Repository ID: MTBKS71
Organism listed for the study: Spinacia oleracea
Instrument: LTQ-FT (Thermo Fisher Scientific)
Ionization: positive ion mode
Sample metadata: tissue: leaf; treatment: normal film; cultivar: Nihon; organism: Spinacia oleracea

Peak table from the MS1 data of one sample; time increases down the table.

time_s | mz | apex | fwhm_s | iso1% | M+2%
1196 | 502.620 | 1.9e4 | 30 | - | -
1196 | 744.162 | 1.9e4 | 13 | - | -
1196 | 744.271 | 1.8e4 | 13 | - | -
1196 | 425.296 | 1.8e4 | 17 | - | -
1196 | 1001.287 | 1.7e4 | 7 | - | -
1196 | 744.050 | 1.6e4 | 9 | - | -
1196 | 269.802 | 1.6e4 | 22 | - | -
1196 | 215.844 | 1.5e4 | 13 | - | -
1196 | 708.271 | 1.1e4 | 19 | - | -
1196 | 539.583 | 9.3e3 | 26 | - | -
1196 | 514.746 | 8.0e3 | 25 | - | -
1198 | 461.166 | 2.8e4 | 8 | - | -
1198 | 669.845 | 2.0e4 | 14 | - | -
1198 | 715.971 | 1.4e4 | 14 | - | -
1198 | 541.281 | 1.2e4 | 12 | - | -
1200 | 381.036 | 1.0e4 | 117 | - | -
1200 | 795.299 | 8.8e3 | 21 | - | -
1202 | 379.039 | 2.2e4 | 10 | - | -
1202 | 1111.316 | 1.2e4 | 8 | - | -
1202 | 651.157 | 8.9e3 | 14 | - | -
1202 | 688.941 | 8.2e3 | 12 | - | -
1204 | 598.231 | 1.5e4 | 10 | - | -
1204 | 708.182 | 1.4e4 | 10 | - | -
1204 | 650.884 | 1.4e4 | 12 | - | -
1204 | 1109.856 | 1.1e4 | 12 | - | -
1204 | 863.890 | 9.4e3 | 15 | - | -
1206 | 374.145 | 2.3e4 | 10 | - | -
1206 | 812.712 | 2.1e4 | 6 | - | -
1206 | 777.601 | 2.1e4 | 14 | - | -
1206 | 812.509 | 1.5e4 | 6 | 49 | -
1206 | 971.501 | 1.5e4 | 17 | - | -
1206 | 965.396 | 1.3e4 | 6 | - | -
1206 | 739.100 | 1.3e4 | 8 | - | -
1206 | 776.700 | 1.2e4 | 16 | - | -
1206 | 357.118 | 9.9e3 | 10 | - | -
1206 | 730.257 | 8.2e3 | 12 | - | -
1206 | 688.654 | 8.0e3 | 12 | - | -
1208 | 597.847 | 2.6e4 | 14 | - | -
1208 | 598.079 | 2.6e4 | 14 | - | -
1208 | 614.296 | 2.5e4 | 17 | - | -
